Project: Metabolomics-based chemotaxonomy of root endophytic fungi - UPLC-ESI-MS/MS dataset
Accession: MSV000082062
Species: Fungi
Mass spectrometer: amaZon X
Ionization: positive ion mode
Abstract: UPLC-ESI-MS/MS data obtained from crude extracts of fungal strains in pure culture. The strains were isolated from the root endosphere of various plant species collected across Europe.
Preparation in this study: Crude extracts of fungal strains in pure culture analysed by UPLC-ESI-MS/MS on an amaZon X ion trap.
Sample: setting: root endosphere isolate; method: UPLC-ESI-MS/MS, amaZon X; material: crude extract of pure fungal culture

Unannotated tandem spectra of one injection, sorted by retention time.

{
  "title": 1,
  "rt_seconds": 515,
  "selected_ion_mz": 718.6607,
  "mzs": [428.0321, 488.0859, 530.1755, 531.9861, 548.1069, 572.2015, 573.2686, 598.2115, 616.1540, 617.2367, 634.2009, 682.2825, 700.2717, 701.3447],
  "intensities": [99, 231, 132, 122, 114, 581, 270, 319, 999, 423, 489, 133, 508, 235]
}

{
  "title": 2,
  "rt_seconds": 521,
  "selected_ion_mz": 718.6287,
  "mzs": [213.9905, 366.0532, 464.1731, 478.0572, 495.1228, 531.2135, 550.1160, 572.1787, 598.1824, 616.1843, 617.0875, 618.1780, 700.2440, 701.3127],
  "intensities": [212, 214, 215, 204, 189, 196, 238, 434, 430, 999, 222, 249, 664, 215]
}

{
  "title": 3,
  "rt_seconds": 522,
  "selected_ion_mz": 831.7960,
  "mzs": [546.1567, 551.8855, 556.1411, 559.1619, 608.0089, 608.3293, 609.0941, 617.2083, 618.2457, 813.4235, 813.9772, 814.3406, 815.2888, 815.5137],
  "intensities": [44, 28, 32, 70, 24, 32, 25, 173, 28, 999, 48, 392, 30, 25]
}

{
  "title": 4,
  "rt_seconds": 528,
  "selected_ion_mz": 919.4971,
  "mzs": [386.9122, 442.9836, 444.0126, 470.9906, 471.9687],
  "intensities": [34, 125, 22, 999, 205]
}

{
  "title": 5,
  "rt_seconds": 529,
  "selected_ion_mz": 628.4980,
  "mzs": [484.0128, 485.1456, 500.1252, 501.9360, 503.0608, 527.0541, 544.0925, 584.2938, 585.2365, 586.1864, 610.2069, 611.2838, 612.0300, 612.2441],
  "intensities": [49, 53, 98, 47, 82, 48, 118, 453, 151, 42, 999, 382, 61, 136]
}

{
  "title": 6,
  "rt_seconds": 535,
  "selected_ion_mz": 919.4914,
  "mzs": [358.9329, 386.9759, 442.9983, 452.9683, 471.0139, 472.0009, 900.4746, 902.3405],
  "intensities": [27, 36, 118, 24, 999, 197, 23, 22]
}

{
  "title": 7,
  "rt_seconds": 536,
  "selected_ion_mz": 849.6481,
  "mzs": [589.2402, 590.2359, 607.2903, 608.2822, 701.2854, 702.3460, 719.3587, 720.3351, 729.2436, 730.3626, 747.3640, 748.3190, 831.4088, 832.3780],
  "intensities": [999, 330, 175, 62, 180, 89, 608, 264, 73, 56, 384, 65, 237, 122]
}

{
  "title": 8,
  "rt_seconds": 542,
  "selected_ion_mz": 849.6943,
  "mzs": [526.9277, 589.2685, 606.8676, 607.1200, 619.9905, 643.5529, 719.3350, 720.3069, 747.3365, 748.2761, 769.2557, 832.2601, 832.4972, 833.3105],
  "intensities": [356, 999, 255, 271, 234, 242, 764, 288, 267, 471, 279, 386, 509, 394]
}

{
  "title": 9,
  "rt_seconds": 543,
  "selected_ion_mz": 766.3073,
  "mzs": [318.1139, 319.1364, 372.0841, 423.1107, 471.0510, 662.3083, 667.1880, 685.1415, 686.3420, 687.0789, 714.1940, 746.3583, 748.1865, 749.3809],
  "intensities": [999, 242, 168, 170, 714, 185, 360, 198, 202, 303, 339, 200, 167, 224]
}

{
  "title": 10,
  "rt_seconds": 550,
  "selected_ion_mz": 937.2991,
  "mzs": [274.9848, 358.9270, 359.8717, 386.8928, 404.9679, 443.0607, 469.3228, 471.0096, 471.9745, 488.9885, 490.0218, 918.3178],
  "intensities": [25, 216, 23, 49, 26, 88, 22, 999, 147, 731, 169, 23]
}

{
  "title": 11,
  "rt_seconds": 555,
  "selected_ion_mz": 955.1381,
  "mzs": [274.9466, 358.9618, 359.9965, 471.0707, 487.0478, 488.0517, 488.9935, 489.9958, 658.1154, 659.1419],
  "intensities": [23, 352, 25, 35, 116, 37, 999, 140, 86, 29]
}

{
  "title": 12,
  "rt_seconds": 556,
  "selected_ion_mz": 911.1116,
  "mzs": [315.0007, 358.9427, 361.0011, 444.9858, 445.9539, 487.0147, 487.9733, 488.9807],
  "intensities": [322, 71, 24, 999, 92, 249, 85, 208]
}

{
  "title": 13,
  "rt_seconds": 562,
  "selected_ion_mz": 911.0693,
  "mzs": [314.9360, 359.0706, 444.9788, 445.9443, 460.9594, 487.0833, 488.0652, 488.9532, 561.0421, 607.8226, 828.2318, 863.3438, 892.3306, 892.6160],
  "intensities": [249, 167, 999, 200, 189, 234, 154, 234, 74, 110, 114, 83, 72, 96]
}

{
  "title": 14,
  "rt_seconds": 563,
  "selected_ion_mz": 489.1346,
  "mzs": [229.0533, 246.9020, 281.7719, 358.8688, 359.9597, 372.8342, 386.9590, 404.8897, 406.9650, 446.9908, 469.9911, 471.0844, 471.9595, 473.0214],
  "intensities": [217, 228, 334, 999, 213, 277, 240, 584, 650, 193, 254, 443, 285, 218]
}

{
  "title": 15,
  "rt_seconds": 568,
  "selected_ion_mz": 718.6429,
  "mzs": [618.1482, 619.1455, 636.1516, 656.2394, 657.2261, 674.2643, 675.2409, 676.2665, 682.2050, 683.1667, 684.1803, 700.1771, 701.1445, 702.1608],
  "intensities": [190, 138, 75, 388, 383, 96, 215, 85, 999, 621, 148, 928, 470, 95]
}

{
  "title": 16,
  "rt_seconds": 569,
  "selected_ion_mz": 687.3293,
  "mzs": [311.0062, 354.9570, 355.9477, 409.7125],
  "intensities": [121, 999, 182, 21]
}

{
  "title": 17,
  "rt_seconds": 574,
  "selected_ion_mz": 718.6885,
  "mzs": [618.0852, 619.0847, 636.1221, 656.2249, 657.2070, 674.1825, 675.2059, 676.2134, 682.2014, 683.1233, 684.1942, 700.1786, 701.1604, 702.1861],
  "intensities": [199, 135, 85, 342, 299, 117, 317, 94, 906, 508, 178, 999, 490, 102]
}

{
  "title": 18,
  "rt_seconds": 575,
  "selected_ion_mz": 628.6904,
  "mzs": [484.0900, 566.3338, 584.2948, 585.2662, 586.2903, 610.2478, 611.2000, 612.1903],
  "intensities": [35, 31, 548, 178, 45, 999, 432, 114]
}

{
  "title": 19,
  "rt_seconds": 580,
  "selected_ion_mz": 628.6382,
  "mzs": [484.0841, 485.1111, 584.3042, 585.2747, 586.2719, 610.2506, 611.2167, 612.2129],
  "intensities": [41, 28, 491, 217, 37, 999, 402, 90]
}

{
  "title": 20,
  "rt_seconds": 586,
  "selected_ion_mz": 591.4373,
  "mzs": [222.8657, 318.8662, 347.9838, 355.0218, 373.8342, 431.9677, 491.0283, 492.0586, 507.0275, 517.1478, 545.2120, 549.4591, 556.4368, 573.2513],
  "intensities": [199, 206, 331, 217, 223, 354, 474, 275, 999, 224, 519, 273, 240, 361]
}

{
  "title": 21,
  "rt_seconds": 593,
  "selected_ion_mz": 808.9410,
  "mzs": [417.1307, 706.2504, 707.2580, 708.3102, 724.3051, 764.4658, 765.4224, 772.4146, 773.2880, 789.4395, 790.3774, 791.3899, 792.4222, 793.3170],
  "intensities": [38, 149, 71, 38, 44, 132, 67, 148, 43, 53, 999, 572, 159, 69]
}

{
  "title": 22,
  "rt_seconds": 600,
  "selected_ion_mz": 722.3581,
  "mzs": [292.0340, 442.5339, 460.9286, 479.8967, 494.0844, 551.2720, 553.6688, 629.9916, 639.2380, 661.2720, 688.3524, 703.2774, 705.3235, 706.2653],
  "intensities": [264, 228, 254, 220, 290, 194, 213, 195, 203, 292, 225, 451, 999, 237]
}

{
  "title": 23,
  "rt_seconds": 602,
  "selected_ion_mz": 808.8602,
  "mzs": [433.9256, 434.8944, 435.9200, 725.2961, 726.3104, 731.3471, 747.2870, 764.3002, 777.2766, 779.4070, 789.2579, 790.3671, 791.3751, 792.3261],
  "intensities": [206, 97, 286, 102, 91, 68, 95, 120, 205, 93, 91, 999, 472, 133]
}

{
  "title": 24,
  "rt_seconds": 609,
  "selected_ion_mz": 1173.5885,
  "mzs": [426.9454, 608.1464, 624.1154, 637.1712, 638.1493, 752.3133, 769.3961, 770.2897, 771.3058, 785.3345, 798.4681, 799.4249, 800.3453, 801.2477],
  "intensities": [48, 43, 34, 148, 122, 43, 37, 432, 154, 33, 79, 54, 999, 534]
}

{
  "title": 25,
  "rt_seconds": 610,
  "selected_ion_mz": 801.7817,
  "mzs": [399.9206, 427.9614, 429.9388, 471.0232, 637.1370, 638.1483, 715.2764, 740.3249, 741.3226, 742.3129, 770.2943, 771.2808, 772.2961, 773.3018],
  "intensities": [91, 109, 277, 99, 190, 177, 81, 79, 289, 196, 897, 999, 450, 320]
}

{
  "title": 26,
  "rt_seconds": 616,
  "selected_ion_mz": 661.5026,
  "mzs": [214.0277, 232.0029, 303.1329, 304.1629, 341.1415, 402.2033, 412.1160, 430.0988, 515.2262, 626.3442, 642.3755, 643.3195, 644.3324, 645.3514],
  "intensities": [326, 842, 689, 214, 164, 234, 197, 822, 282, 163, 174, 665, 999, 302]
}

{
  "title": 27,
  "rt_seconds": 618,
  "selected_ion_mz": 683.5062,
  "mzs": [407.0043, 424.1013, 451.1782, 536.3107, 537.2413, 538.2416, 555.2983, 556.2845, 638.3598, 639.3211, 640.3271, 664.3555, 666.3436, 667.3230],
  "intensities": [162, 114, 85, 176, 491, 136, 682, 278, 999, 382, 84, 123, 705, 325]
}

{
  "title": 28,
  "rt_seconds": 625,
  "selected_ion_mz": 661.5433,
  "mzs": [213.9849, 214.9760, 231.9935, 303.1974, 384.1119, 403.1304, 430.0693, 435.9958, 436.9020, 616.1967, 642.3782, 643.3844, 644.3150, 645.1898],
  "intensities": [160, 219, 187, 303, 110, 108, 466, 999, 250, 127, 109, 363, 648, 197]
}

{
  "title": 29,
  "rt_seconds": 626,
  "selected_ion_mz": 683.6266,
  "mzs": [406.9373, 424.0707, 452.0483, 537.2349, 538.2135, 555.2361, 556.2360, 637.3132, 638.3379, 639.2808, 640.2568, 665.2789, 666.3878, 667.3593],
  "intensities": [146, 182, 135, 667, 181, 895, 265, 139, 991, 280, 224, 243, 999, 290]
}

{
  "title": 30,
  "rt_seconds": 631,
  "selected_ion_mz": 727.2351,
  "mzs": [472.0226, 495.1469, 495.8976, 501.8723, 538.0868, 631.2097, 649.1960, 664.2409, 665.3693, 682.3358, 684.2722, 691.3659, 707.0815, 709.2794],
  "intensities": [414, 529, 378, 399, 450, 452, 821, 785, 361, 396, 573, 355, 505, 999]
}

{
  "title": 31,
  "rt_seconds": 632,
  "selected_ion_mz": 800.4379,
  "mzs": [317.9137, 426.9187, 502.9634, 603.1520, 625.0237, 627.1178, 637.1401, 638.1035, 715.2091, 754.3524, 770.2642, 771.2374, 782.2528, 783.2174],
  "intensities": [134, 200, 141, 121, 189, 149, 379, 751, 125, 133, 999, 367, 328, 207]
}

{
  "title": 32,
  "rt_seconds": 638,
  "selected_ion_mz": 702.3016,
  "mzs": [337.2120, 365.8840, 477.0529, 503.0999, 620.3217, 621.3181, 657.1606, 659.2191, 682.6117, 683.2266, 683.4972, 684.2892, 685.2421, 685.4638],
  "intensities": [448, 999, 216, 153, 742, 287, 226, 166, 692, 148, 142, 402, 250, 205]
}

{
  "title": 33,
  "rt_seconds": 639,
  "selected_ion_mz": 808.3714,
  "mzs": [384.0303, 664.2701, 665.2520, 704.3014, 706.3441, 724.3067, 725.1845, 762.4692, 764.4594, 765.4298, 788.3417, 790.4183, 791.4147, 792.5070],
  "intensities": [43, 88, 80, 45, 57, 74, 52, 43, 169, 155, 65, 999, 595, 54]
}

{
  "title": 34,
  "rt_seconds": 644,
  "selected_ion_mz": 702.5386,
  "mzs": [336.9910, 337.1918, 365.9300, 366.8069, 366.9909, 459.1369, 503.1410, 504.2194, 657.2169, 682.6570, 683.6454, 684.2669, 684.7154, 685.1906],
  "intensities": [101, 89, 450, 90, 103, 137, 999, 154, 150, 309, 224, 492, 100, 115]
}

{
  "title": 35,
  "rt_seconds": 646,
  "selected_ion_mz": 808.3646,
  "mzs": [662.3036, 664.2989, 665.2966, 704.3821, 724.3357, 762.4025, 764.3782, 765.4166, 766.3828, 788.4297, 789.3706, 790.3819, 791.4138, 792.3580],
  "intensities": [65, 223, 93, 60, 45, 55, 228, 139, 40, 271, 161, 999, 565, 87]
}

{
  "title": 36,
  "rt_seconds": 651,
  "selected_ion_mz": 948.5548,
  "mzs": [577.2280, 578.2572, 593.2521, 595.2488, 596.2061, 720.3979, 763.3801, 791.4252, 820.4311, 821.4648, 835.4364, 847.5215, 904.5377, 905.4788],
  "intensities": [620, 455, 769, 636, 431, 651, 579, 515, 999, 702, 590, 488, 630, 447]
}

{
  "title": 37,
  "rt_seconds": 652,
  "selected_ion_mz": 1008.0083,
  "mzs": [455.0763, 471.1139, 472.1541, 698.3491, 699.3283, 906.9511, 907.5359, 908.5016, 925.5447, 926.4695, 927.4639],
  "intensities": [25, 284, 53, 252, 85, 32, 352, 168, 999, 389, 23]
}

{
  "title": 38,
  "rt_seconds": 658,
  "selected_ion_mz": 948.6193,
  "mzs": [577.2716, 578.2012, 593.2576, 594.2126, 595.1766, 611.2317, 720.3565, 721.3733, 804.3917, 820.4704, 821.4518, 847.5583, 848.5616, 904.4708],
  "intensities": [389, 171, 632, 243, 425, 188, 517, 261, 193, 999, 503, 314, 200, 186]
}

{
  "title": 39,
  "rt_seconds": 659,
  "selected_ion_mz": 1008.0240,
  "mzs": [455.1121, 471.1176, 472.0931, 698.3101, 699.1700, 907.1775, 907.4979, 908.4921, 924.6959, 925.5223, 926.4546],
  "intensities": [32, 380, 64, 284, 57, 78, 253, 127, 61, 999, 425]
}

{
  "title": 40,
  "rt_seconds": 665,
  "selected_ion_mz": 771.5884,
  "mzs": [357.0639, 443.0689, 509.1400, 527.1576, 528.1426, 529.1481, 553.1185, 554.1421, 671.2453, 672.2376, 687.2193, 688.2516, 753.3438, 754.2430],
  "intensities": [199, 153, 299, 999, 375, 116, 239, 128, 841, 259, 174, 138, 237, 106]
}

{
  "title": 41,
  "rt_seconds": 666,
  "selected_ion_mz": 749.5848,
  "mzs": [386.9890, 405.0392, 429.0327, 447.0340, 487.1187, 513.1052, 531.1174, 532.1560, 631.2206, 705.2875, 713.2631, 714.3430, 731.3016, 732.2732],
  "intensities": [155, 186, 155, 388, 127, 179, 999, 248, 122, 378, 341, 153, 892, 232]
}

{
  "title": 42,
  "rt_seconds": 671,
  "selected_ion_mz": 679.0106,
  "mzs": [318.9624, 345.9717, 403.0096, 424.1352, 470.1477, 535.1786, 537.2521, 538.2356, 553.2375, 554.2446, 555.2590, 556.2992, 562.2976, 633.3511],
  "intensities": [113, 84, 213, 184, 78, 136, 222, 88, 477, 215, 999, 294, 91, 90]
}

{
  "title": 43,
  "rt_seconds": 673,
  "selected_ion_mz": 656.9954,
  "mzs": [227.9982, 228.9741, 303.1719, 304.0823, 359.0696, 412.1089, 430.0191, 497.2670, 512.9562, 513.3242, 573.2026, 637.3851, 638.3110, 639.2401],
  "intensities": [999, 358, 917, 293, 254, 265, 347, 262, 276, 324, 453, 924, 457, 294]
}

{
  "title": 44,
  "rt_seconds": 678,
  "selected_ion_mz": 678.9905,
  "mzs": [318.9601, 404.8779, 424.0496, 470.0236, 481.1436, 538.1470, 539.1469, 553.2457, 555.2257, 556.1612, 557.3031, 614.1783, 642.3030, 677.4500],
  "intensities": [114, 139, 175, 85, 109, 97, 90, 332, 468, 127, 106, 103, 116, 999]
}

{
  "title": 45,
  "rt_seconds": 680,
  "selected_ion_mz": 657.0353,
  "mzs": [227.9419, 283.1576, 415.0786, 431.2093, 459.0987, 461.0862, 485.9593, 510.9281, 573.2692, 574.9736, 637.2999, 638.2031, 639.4447, 640.2091],
  "intensities": [917, 317, 549, 369, 963, 272, 398, 480, 258, 289, 999, 392, 630, 714]
}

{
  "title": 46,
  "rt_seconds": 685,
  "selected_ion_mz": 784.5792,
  "mzs": [363.0598, 377.1717, 655.4924, 683.1520, 701.1752, 702.1342, 711.2613, 739.1212, 739.8979, 742.0220, 765.4212, 766.3971, 767.2719, 768.2460],
  "intensities": [427, 375, 295, 328, 653, 475, 333, 294, 426, 285, 673, 999, 873, 510]
}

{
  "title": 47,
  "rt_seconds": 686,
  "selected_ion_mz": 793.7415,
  "mzs": [447.0816, 513.1188, 514.0798, 531.0745, 532.0283, 575.1349, 576.1098, 675.2573, 711.3024, 730.2237, 731.2173, 749.3203, 775.3009, 776.3057],
  "intensities": [289, 905, 296, 406, 151, 458, 198, 103, 97, 324, 787, 999, 447, 217]
}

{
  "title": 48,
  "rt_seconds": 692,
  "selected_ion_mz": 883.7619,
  "mzs": [555.4089, 583.3244, 584.2450, 601.3464, 652.3475, 653.3136, 737.2319, 782.3616, 800.3564, 848.4430, 865.4198, 865.6364, 866.4069, 867.4796],
  "intensities": [142, 158, 91, 161, 334, 189, 91, 103, 120, 258, 239, 128, 999, 438]
}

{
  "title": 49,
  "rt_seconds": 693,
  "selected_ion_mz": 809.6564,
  "mzs": [417.0302, 483.1550, 484.0767, 526.2137, 611.1747, 707.2025, 711.2150, 726.3669, 727.3794, 728.3337, 790.3632, 791.4350, 792.3888, 793.4849],
  "intensities": [137, 131, 183, 156, 176, 184, 140, 159, 225, 368, 999, 608, 276, 140]
}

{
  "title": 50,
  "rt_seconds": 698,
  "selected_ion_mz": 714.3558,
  "mzs": [358.9659, 433.1292, 471.0009, 489.0374, 543.1642, 611.1766, 629.1756, 630.1843, 640.3427, 641.3229, 694.5309, 695.2780, 696.3185, 697.2668],
  "intensities": [61, 241, 116, 76, 154, 79, 442, 186, 423, 156, 74, 561, 999, 288]
}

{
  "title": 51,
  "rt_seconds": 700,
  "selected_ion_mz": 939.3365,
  "mzs": [481.1456, 482.1649, 609.1028, 655.4455, 657.6482, 855.3303, 856.1795, 919.3116, 919.7732, 920.3788, 921.3371, 921.5760, 922.4785, 937.6505],
  "intensities": [999, 216, 304, 210, 122, 253, 214, 188, 245, 179, 200, 184, 253, 125]
}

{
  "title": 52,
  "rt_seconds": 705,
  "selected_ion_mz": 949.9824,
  "mzs": [595.3257, 722.4048, 723.3216, 822.4918, 823.4325, 824.4703],
  "intensities": [33, 83, 26, 999, 497, 113]
}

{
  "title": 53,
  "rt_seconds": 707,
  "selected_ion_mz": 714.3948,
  "mzs": [433.1164, 434.1024, 623.1387, 629.1542, 630.2637, 638.3661, 640.3661, 641.3802, 651.3134, 666.3476, 695.2164, 695.4919, 696.3924, 697.4255],
  "intensities": [451, 172, 42, 65, 49, 43, 593, 237, 44, 49, 107, 145, 999, 337]
}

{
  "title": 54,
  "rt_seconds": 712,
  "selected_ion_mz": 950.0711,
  "mzs": [595.2695, 596.2497, 597.1625, 722.3521, 723.3547, 822.4467, 823.4685, 824.4774, 825.5687, 867.3040, 904.4256, 918.5687, 930.4593, 932.5241],
  "intensities": [80, 41, 34, 71, 61, 999, 480, 112, 32, 61, 37, 154, 40, 35]
}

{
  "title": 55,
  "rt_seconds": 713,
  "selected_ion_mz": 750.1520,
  "mzs": [513.1026, 514.1066, 552.3752, 553.3032, 570.4297, 571.4455, 588.3721, 649.1685, 707.2406, 730.9403, 731.2749, 732.1650, 732.5016, 733.3344],
  "intensities": [129, 142, 152, 83, 999, 434, 225, 88, 106, 214, 493, 235, 138, 226]
}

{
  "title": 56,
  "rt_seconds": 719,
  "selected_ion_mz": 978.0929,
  "mzs": [668.4015, 895.5570, 895.8148, 896.4385, 897.4478],
  "intensities": [26, 999, 185, 542, 43]
}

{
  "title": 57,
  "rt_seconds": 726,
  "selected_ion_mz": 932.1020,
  "mzs": [350.0319, 477.2038, 495.1736, 577.2858, 578.2424, 579.2380, 595.2889, 596.2700, 704.3691, 705.3905, 722.4022, 804.4789, 805.4384, 806.4549],
  "intensities": [92, 63, 65, 999, 413, 78, 388, 155, 340, 154, 72, 873, 484, 102]
}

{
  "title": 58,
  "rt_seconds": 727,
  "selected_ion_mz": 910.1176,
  "mzs": [328.0327, 455.0897, 456.0120, 473.0689, 555.2549, 600.2825, 654.1245, 654.3644, 681.7867, 682.3212, 683.3109, 684.3050, 700.3588, 782.4387],
  "intensities": [219, 422, 91, 583, 179, 65, 55, 69, 81, 999, 354, 64, 266, 125]
}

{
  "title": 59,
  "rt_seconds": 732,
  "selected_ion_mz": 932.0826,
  "mzs": [350.0042, 368.0085, 477.1484, 495.1686, 577.2893, 578.2166, 579.1977, 595.2412, 596.2473, 704.3859, 705.3975, 804.4729, 805.4480, 806.4588],
  "intensities": [87, 56, 68, 82, 999, 410, 72, 375, 172, 270, 126, 820, 370, 94]
}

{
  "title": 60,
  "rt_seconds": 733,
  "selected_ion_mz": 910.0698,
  "mzs": [328.0625, 427.0755, 455.1198, 456.0829, 473.0771, 473.9499, 555.2285, 556.2926, 600.3242, 654.3511, 682.3110, 683.2715, 700.3214, 782.4720],
  "intensities": [148, 63, 529, 87, 384, 48, 198, 54, 76, 151, 999, 218, 231, 117]
}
